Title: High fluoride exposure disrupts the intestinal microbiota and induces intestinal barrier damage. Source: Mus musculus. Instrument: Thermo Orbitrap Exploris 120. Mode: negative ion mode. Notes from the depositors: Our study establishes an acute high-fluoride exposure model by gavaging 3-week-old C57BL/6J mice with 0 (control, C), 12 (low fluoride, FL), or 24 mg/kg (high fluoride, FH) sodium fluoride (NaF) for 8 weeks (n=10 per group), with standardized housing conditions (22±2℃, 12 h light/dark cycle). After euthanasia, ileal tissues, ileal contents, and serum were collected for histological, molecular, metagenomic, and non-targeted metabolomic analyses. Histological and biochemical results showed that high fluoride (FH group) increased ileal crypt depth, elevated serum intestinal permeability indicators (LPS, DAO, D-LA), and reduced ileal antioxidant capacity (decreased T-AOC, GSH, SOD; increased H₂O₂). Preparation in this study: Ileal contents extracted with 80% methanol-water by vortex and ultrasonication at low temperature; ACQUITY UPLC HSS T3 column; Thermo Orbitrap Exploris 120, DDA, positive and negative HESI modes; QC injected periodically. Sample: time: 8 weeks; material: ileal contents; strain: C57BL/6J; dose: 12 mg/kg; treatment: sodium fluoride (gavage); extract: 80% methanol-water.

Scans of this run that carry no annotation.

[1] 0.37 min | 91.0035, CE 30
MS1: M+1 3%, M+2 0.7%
strong (>30%): 44.9981

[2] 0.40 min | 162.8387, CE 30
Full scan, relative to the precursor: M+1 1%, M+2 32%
strong (>30%): 162.8387
weak (<5%): 44.9980 59.0135 73.0289 91.0554 119.0500 125.8736

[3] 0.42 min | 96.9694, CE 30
strong (>30%): 78.9589 96.9695

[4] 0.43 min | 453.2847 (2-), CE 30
strong (>30%): 407.2788
medium (5-30%): 217.8603 235.8708 263.8653
weak (<5%): 145.9307 219.8753 307.8546 408.2808

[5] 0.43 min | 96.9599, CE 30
strong (>30%): 96.9601
medium (5-30%): 78.9589
weak (<5%): 43.0484

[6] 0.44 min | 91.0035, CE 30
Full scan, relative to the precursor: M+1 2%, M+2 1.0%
strong (>30%): 44.9981

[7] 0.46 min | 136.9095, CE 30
strong (>30%): 92.9198
medium (5-30%): 93.0344
weak (<5%): 90.9042 109.0294 136.9111

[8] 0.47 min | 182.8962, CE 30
strong (>30%): 94.9168 138.9066
medium (5-30%): 67.6669 97.3091 128.6506

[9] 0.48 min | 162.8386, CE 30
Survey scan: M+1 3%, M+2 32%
strong (>30%): 162.8388
weak (<5%): 49.9468 59.0136 91.0552 119.0498

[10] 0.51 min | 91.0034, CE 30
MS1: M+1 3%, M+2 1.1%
strong (>30%): 44.9981

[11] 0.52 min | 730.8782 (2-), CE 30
strong (>30%): 158.9782 272.9582 273.9595 274.9565
medium (5-30%): 386.9380 387.9391 388.9364 500.9170 501.9204 502.9188
weak (<5%): 159.9788 160.9750 275.9587 389.9381 503.9165

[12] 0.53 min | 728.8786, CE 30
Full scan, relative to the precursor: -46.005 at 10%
strong (>30%): 272.9581
medium (5-30%): 158.9781 273.9597 386.9380
weak (<5%): 387.9369 500.9172

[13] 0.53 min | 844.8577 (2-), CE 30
strong (>30%): 158.9783 272.9582
medium (5-30%): 273.9594 274.9562 288.9359 386.9382 387.9396 388.9364 500.9176 501.9218 502.9151
weak (<5%): 159.9802 160.9763 227.3005 275.9584 402.9160 503.9209

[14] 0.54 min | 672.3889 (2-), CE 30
strong (>30%): 158.9782 272.9582
medium (5-30%): 159.9799 174.9557 244.9640 273.9592 274.9564 288.9356 386.9399 387.9416 500.9196 501.9202
weak (<5%): 160.9767 227.3154 228.9694 289.9389 388.9384 502.9193 535.0475 551.0352

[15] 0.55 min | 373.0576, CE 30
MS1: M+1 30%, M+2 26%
strong (>30%): 158.9781 259.0779
medium (5-30%): 114.9885 130.9833 231.0831
weak (<5%): 174.9559

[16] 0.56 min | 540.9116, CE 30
strong (>30%): 158.9783 174.9559 222.0365 223.0379 244.9641 288.9361 290.9347 337.0181
medium (5-30%): 159.9796 160.9754 259.0773 272.9587 274.9561 289.9387 290.0230 291.0261 336.0157 426.9179
weak (<5%): 77.0619 101.0872 112.9853 200.9205 200.9722 226.9646 231.2858 273.1770 405.0067 443.0946

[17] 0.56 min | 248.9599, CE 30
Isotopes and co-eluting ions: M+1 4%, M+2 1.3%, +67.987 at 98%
strong (>30%): 112.9853

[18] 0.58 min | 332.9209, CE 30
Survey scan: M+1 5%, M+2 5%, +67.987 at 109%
strong (>30%): 112.9853
weak (<5%): 180.9727

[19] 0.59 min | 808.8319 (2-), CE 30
strong (>30%): 248.9597 316.9470
medium (5-30%): 180.9727 384.9341
weak (<5%): 452.9209

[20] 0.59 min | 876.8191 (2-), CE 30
strong (>30%): 248.9598 316.9471
medium (5-30%): 180.9728 384.9342 452.9211
weak (<5%): 520.9093

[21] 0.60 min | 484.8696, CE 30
strong (>30%): 112.9853 213.0490
medium (5-30%): 124.0071 145.0614 180.9726 213.0854 235.0311 303.0176
weak (<5%): 89.0244 101.0241 145.0981 154.0621 179.0559 248.9597 281.0345 281.0862

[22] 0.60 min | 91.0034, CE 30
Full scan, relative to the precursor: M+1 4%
strong (>30%): 44.9981

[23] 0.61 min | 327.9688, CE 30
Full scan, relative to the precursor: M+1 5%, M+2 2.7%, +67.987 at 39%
strong (>30%): 124.0071 145.0616
medium (5-30%): 112.9855 191.9944
weak (<5%): 104.0354 127.0514 131.0453 146.0647

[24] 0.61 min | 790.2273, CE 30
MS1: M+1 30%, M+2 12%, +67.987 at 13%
strong (>30%): 124.0068

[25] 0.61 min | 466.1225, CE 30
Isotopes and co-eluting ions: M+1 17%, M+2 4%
strong (>30%): 124.0070

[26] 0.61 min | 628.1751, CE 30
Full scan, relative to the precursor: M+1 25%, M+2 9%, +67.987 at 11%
strong (>30%): 124.0070

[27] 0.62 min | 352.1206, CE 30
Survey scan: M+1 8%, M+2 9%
strong (>30%): 124.0071

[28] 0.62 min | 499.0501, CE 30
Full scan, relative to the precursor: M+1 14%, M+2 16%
strong (>30%): 124.0070
medium (5-30%): 249.0214

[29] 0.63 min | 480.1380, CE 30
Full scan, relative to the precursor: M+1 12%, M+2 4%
strong (>30%): 124.0070

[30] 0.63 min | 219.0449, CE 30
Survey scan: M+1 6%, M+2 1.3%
strong (>30%): 131.0457 181.0714
medium (5-30%): 175.0722 183.0756 219.0455
weak (<5%): 74.0249 77.0231 101.0240

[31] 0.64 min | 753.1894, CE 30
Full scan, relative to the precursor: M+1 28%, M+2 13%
strong (>30%): 124.0070
weak (<5%): 79.9572

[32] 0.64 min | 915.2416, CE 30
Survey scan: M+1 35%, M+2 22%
strong (>30%): 124.0070
weak (<5%): 166.0175 286.0595

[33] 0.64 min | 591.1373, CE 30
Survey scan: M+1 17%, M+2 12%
strong (>30%): 124.0070
weak (<5%): 249.0217

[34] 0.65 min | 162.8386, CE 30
strong (>30%): 162.8386
weak (<5%): 59.0136

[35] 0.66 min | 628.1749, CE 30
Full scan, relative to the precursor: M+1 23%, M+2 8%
strong (>30%): 124.0071 126.0025
medium (5-30%): 125.0097
weak (<5%): 79.9573 124.9911

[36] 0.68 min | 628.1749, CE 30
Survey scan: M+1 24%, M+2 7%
strong (>30%): 124.0070
medium (5-30%): 125.0098
weak (<5%): 124.9911

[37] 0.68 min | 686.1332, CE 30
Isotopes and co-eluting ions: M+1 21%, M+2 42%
strong (>30%): 124.0070 181.9655

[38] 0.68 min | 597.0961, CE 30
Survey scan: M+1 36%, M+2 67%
strong (>30%): 92.9278
medium (5-30%): 124.0071
weak (<5%): 199.9689

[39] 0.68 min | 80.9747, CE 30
strong (>30%): 44.9981 80.9743

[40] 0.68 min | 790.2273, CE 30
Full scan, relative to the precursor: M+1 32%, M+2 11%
strong (>30%): 124.0070
weak (<5%): 166.0176 286.0595
